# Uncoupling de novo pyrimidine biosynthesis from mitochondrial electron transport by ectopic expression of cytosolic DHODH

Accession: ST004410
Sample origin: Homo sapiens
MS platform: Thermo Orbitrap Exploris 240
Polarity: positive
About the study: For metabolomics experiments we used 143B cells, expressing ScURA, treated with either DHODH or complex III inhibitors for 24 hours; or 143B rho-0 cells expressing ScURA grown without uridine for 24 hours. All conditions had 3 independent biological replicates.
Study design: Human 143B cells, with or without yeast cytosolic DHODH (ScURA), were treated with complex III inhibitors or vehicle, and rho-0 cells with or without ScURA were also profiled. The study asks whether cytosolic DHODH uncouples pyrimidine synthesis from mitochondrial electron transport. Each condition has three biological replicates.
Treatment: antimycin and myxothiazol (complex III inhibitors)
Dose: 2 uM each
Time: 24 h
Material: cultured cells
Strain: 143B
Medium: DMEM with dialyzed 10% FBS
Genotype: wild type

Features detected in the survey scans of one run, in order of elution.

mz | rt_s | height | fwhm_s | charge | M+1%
147.116 | 672 | 8.6e4 | 10 | - | -
721.253 | 672 | 8.2e4 | 8 | - | -
860.766 | 672 | 7.9e4 | 13 | - | -
344.059 | 673 | 2.1e5 | 10 | - | -
813.591 | 673 | 1.3e5 | 22 | - | -
833.423 | 673 | 1.1e5 | 10 | - | -
465.018 | 673 | 1.1e5 | 21 | - | -
468.183 | 673 | 7.7e4 | 6 | - | -
322.077 | 674 | 5.5e5 | 10 | - | -
714.727 | 674 | 1.7e5 | 18 | - | -
147.109 | 674 | 1.3e5 | 11 | - | -
72.081 | 674 | 1.3e5 | 300 | - | -
833.138 | 674 | 9.7e4 | 20 | - | -
389.023 | 674 | 9.6e4 | 21 | - | -
739.511 | 674 | 8.8e4 | 8 | - | -
331.165 | 674 | 8.4e4 | 10 | - | -
692.643 | 674 | 8.3e4 | 5 | - | -
156.072 | 674 | 8.0e4 | 63 | - | -
841.868 | 675 | 1.8e5 | 31 | - | -
129.102 | 675 | 1.7e5 | 14 | - | -
158.165 | 675 | 1.5e5 | 19 | - | -
897.301 | 675 | 1.2e5 | 30 | - | -
148.110 | 675 | 1.2e5 | 14 | - | -
895.052 | 675 | 1.1e5 | 7 | - | -
813.820 | 675 | 9.3e4 | 24 | - | -
84.081 | 676 | 9.7e5 | 16 | 1 | 5
110.071 | 676 | 6.3e5 | 77 | - | -
146.165 | 676 | 6.2e5 | 14 | - | -
169.095 | 676 | 3.3e5 | 15 | - | -
323.077 | 676 | 3.2e5 | 18 | - | -
841.951 | 676 | 3.1e5 | 4 | - | -
852.334 | 676 | 2.6e5 | 12 | - | -
894.850 | 676 | 2.3e5 | 9 | - | -
777.032 | 676 | 1.5e5 | 9 | - | -
895.000 | 676 | 1.3e5 | 24 | - | -
213.094 | 676 | 1.2e5 | 4 | - | -
214.099 | 676 | 1.0e5 | 172 | - | -
212.102 | 676 | 8.7e4 | 5 | - | -
210.109 | 676 | 8.3e4 | 18 | - | -
824.289 | 676 | 7.5e4 | 14 | - | -
345.059 | 677 | 1.0e6 | 19 | 1 | 8
191.077 | 677 | 3.4e5 | 18 | - | -
469.182 | 677 | 2.6e5 | 13 | - | -
340.190 | 677 | 2.4e5 | 13 | - | -
293.218 | 677 | 1.5e5 | 10 | - | -
491.164 | 677 | 1.4e5 | 11 | - | -
778.524 | 677 | 1.3e5 | 12 | - | -
191.103 | 677 | 1.1e5 | 16 | - | -
894.800 | 677 | 1.1e5 | 32 | - | -
897.225 | 677 | 9.2e4 | 5 | - | -
692.724 | 677 | 9.2e4 | 10 | - | -
507.129 | 677 | 7.6e4 | 7 | - | -
645.147 | 678 | 1.8e5 | 14 | - | -
491.152 | 678 | 8.4e4 | 9 | - | -
128.071 | 679 | 3.3e5 | 24 | - | -
108.056 | 679 | 3.3e5 | 4 | - | -
102.091 | 679 | 1.7e5 | 19 | - | -
226.086 | 679 | 1.5e5 | 16 | - | -
882.879 | 679 | 1.2e5 | 19 | - | -
852.382 | 679 | 1.1e5 | 29 | - | -
99.092 | 679 | 1.0e5 | 15 | - | -
813.546 | 679 | 8.4e4 | 8 | - | -
894.951 | 680 | 1.2e5 | 22 | - | -
779.701 | 680 | 1.2e5 | 8 | - | -
833.351 | 680 | 1.2e5 | 16 | - | -
667.130 | 680 | 9.8e4 | 15 | - | -
894.648 | 680 | 9.2e4 | 8 | - | -
367.041 | 681 | 3.3e5 | 20 | - | -
543.005 | 681 | 2.0e5 | 23 | - | -
367.165 | 681 | 1.8e5 | 17 | - | -
195.088 | 681 | 1.6e5 | 176 | - | -
813.866 | 681 | 1.6e5 | 21 | - | -
218.186 | 681 | 1.4e5 | 12 | - | -
780.176 | 681 | 1.1e5 | 10 | - | -
361.024 | 681 | 1.1e5 | 19 | - | -
841.534 | 681 | 8.3e4 | 12 | - | -
813.683 | 681 | 1.4e5 | 8 | - | -
212.090 | 681 | 1.2e5 | 19 | - | -
257.153 | 681 | 1.1e5 | 44 | - | -
196.080 | 681 | 9.2e4 | 58 | - | -
355.155 | 682 | 1.8e5 | 14 | - | -
882.735 | 682 | 9.2e4 | 8 | - | -
521.010 | 682 | 9.2e4 | 19 | - | -
345.047 | 682 | 9.1e4 | 20 | - | -
692.564 | 682 | 7.8e4 | 10 | - | -
499.041 | 683 | 6.1e5 | 21 | - | -
521.023 | 683 | 4.4e5 | 21 | - | -
882.665 | 683 | 1.4e5 | 4 | - | -
696.988 | 683 | 1.2e5 | 17 | - | -
882.951 | 683 | 9.2e4 | 20 | - | -
778.393 | 683 | 8.5e4 | 8 | - | -
752.700 | 684 | 1.3e5 | 5 | - | -
778.350 | 684 | 1.2e5 | 9 | - | -
833.208 | 684 | 1.1e5 | 12 | - | -
854.525 | 685 | 1.2e5 | 6 | - | -
815.593 | 685 | 9.7e4 | 6 | - | -
777.187 | 685 | 8.5e4 | 14 | - | -
860.669 | 685 | 7.8e4 | 15 | - | -
882.808 | 686 | 1.1e5 | 29 | - | -
752.569 | 686 | 1.0e5 | 8 | - | -
718.970 | 686 | 8.3e4 | 8 | - | -
778.219 | 686 | 7.8e4 | 8 | - | -
894.749 | 687 | 9.9e4 | 29 | - | -
675.005 | 687 | 9.6e4 | 19 | - | -
854.237 | 687 | 7.5e4 | 5 | - | -
852.239 | 688 | 1.2e5 | 13 | - | -
199.169 | 690 | 7.8e4 | 351 | - | -
895.200 | 691 | 1.2e5 | 8 | - | -
852.477 | 691 | 1.2e5 | 25 | - | -
813.501 | 691 | 1.2e5 | 13 | - | -
852.190 | 691 | 9.5e4 | 24 | - | -
785.872 | 691 | 8.3e4 | 9 | - | -
897.101 | 692 | 1.1e5 | 10 | - | -
854.287 | 693 | 8.6e4 | 8 | - | -
894.899 | 694 | 1.1e5 | 20 | - | -
434.849 | 694 | 9.9e4 | 11 | - | -
275.913 | 695 | 1.0e5 | 19 | - | -
896.998 | 696 | 1.3e5 | 6 | - | -
456.832 | 696 | 7.9e4 | 13 | - | -
895.100 | 697 | 1.0e5 | 13 | - | -
337.944 | 697 | 7.7e4 | 57 | - | -
833.065 | 697 | 7.9e4 | 16 | - | -
852.382 | 698 | 1.1e5 | 26 | - | -
824.288 | 699 | 1.2e5 | 8 | - | -
842.119 | 699 | 8.3e4 | 22 | - | -
813.547 | 700 | 1.6e5 | 9 | - | -
852.429 | 700 | 1.4e5 | 13 | - | -
714.643 | 700 | 1.0e5 | 11 | - | -
175.119 | 701 | 2.9e5 | 16 | - | -
895.000 | 701 | 1.3e5 | 6 | - | -
252.163 | 702 | 5.3e5 | 14 | 2 | 25
277.199 | 702 | 3.0e5 | 317 | - | -
894.850 | 702 | 1.3e5 | 33 | - | -
714.559 | 702 | 1.0e5 | 10 | 3 | 72
813.637 | 702 | 9.9e4 | 8 | - | -
854.334 | 703 | 1.5e5 | 8 | - | -
842.202 | 703 | 9.5e4 | 20 | - | -
102.128 | 704 | 1.2e5 | 320 | - | -
852.334 | 704 | 7.9e4 | 16 | - | -
895.100 | 705 | 7.5e4 | 14 | - | -
813.820 | 706 | 8.6e4 | 10 | - | -
852.286 | 707 | 1.5e5 | 8 | - | -
897.149 | 710 | 1.6e5 | 9 | - | -
841.534 | 711 | 8.1e4 | 28 | - | -
692.483 | 712 | 9.7e4 | 8 | - | -
777.109 | 713 | 1.3e5 | 12 | - | -
410.041 | 713 | 9.9e4 | 192 | - | -
416.873 | 714 | 9.7e4 | 154 | - | -
833.066 | 714 | 9.0e4 | 5 | - | -
721.461 | 715 | 9.0e4 | 7 | - | -
833.280 | 715 | 8.2e4 | 37 | - | -
833.424 | 718 | 1.1e5 | 13 | - | -
860.574 | 718 | 8.5e4 | 16 | - | -
894.800 | 719 | 1.3e5 | 8 | - | -
896.850 | 719 | 8.1e4 | 8 | - | -
813.684 | 719 | 7.6e4 | 8 | - | -
894.899 | 720 | 1.2e5 | 8 | - | -
777.794 | 720 | 9.8e4 | 19 | - | -
842.203 | 720 | 8.7e4 | 5 | - | -
777.728 | 721 | 1.1e5 | 15 | - | -
714.559 | 721 | 8.7e4 | 7 | - | -
714.643 | 722 | 7.6e4 | 13 | - | -
714.726 | 724 | 9.1e4 | 21 | - | -
852.191 | 726 | 1.5e5 | 5 | - | -
842.035 | 726 | 1.2e5 | 20 | - | -
833.065 | 726 | 7.5e4 | 12 | - | -
894.900 | 727 | 1.0e5 | 6 | - | -
212.101 | 727 | 8.1e4 | 15 | - | -
852.332 | 728 | 1.0e5 | 7 | - | -
852.524 | 728 | 7.7e4 | 18 | - | -
752.742 | 729 | 8.6e4 | 7 | - | -
833.208 | 730 | 1.1e5 | 20 | - | -
896.997 | 730 | 1.1e5 | 12 | - | -
155.154 | 730 | 9.2e4 | 297 | - | -
852.285 | 731 | 1.3e5 | 8 | - | -
212.089 | 731 | 8.9e4 | 58 | - | -
896.950 | 732 | 9.0e4 | 15 | 2 | 91
283.175 | 732 | 8.8e4 | 359 | - | -
842.118 | 732 | 8.4e4 | 18 | - | -
833.351 | 733 | 9.4e4 | 16 | - | -
212.098 | 734 | 1.3e5 | 6 | - | -
894.950 | 734 | 1.1e5 | 17 | - | -
894.749 | 735 | 9.6e4 | 14 | - | -
220.133 | 737 | 1.1e5 | 292 | - | -
752.612 | 737 | 8.2e4 | 7 | - | -
897.301 | 739 | 9.2e4 | 35 | - | -
777.795 | 741 | 9.1e4 | 18 | - | -
139.123 | 742 | 1.3e5 | 303 | - | -
852.285 | 742 | 1.3e5 | 5 | - | -
390.882 | 745 | 1.1e5 | 144 | - | -
240.144 | 745 | 1.1e5 | 8 | - | -
841.617 | 746 | 9.1e4 | 10 | - | -
408.855 | 748 | 7.9e4 | 149 | - | -
374.906 | 749 | 1.8e5 | 146 | - | -
842.035 | 754 | 1.2e5 | 12 | - | -
574.827 | 754 | 8.1e4 | 147 | - | -
833.065 | 756 | 1.0e5 | 8 | - | -
240.143 | 757 | 1.2e5 | 154 | - | -
882.664 | 760 | 9.6e4 | 18 | - | -
212.090 | 760 | 9.5e4 | 31 | - | -
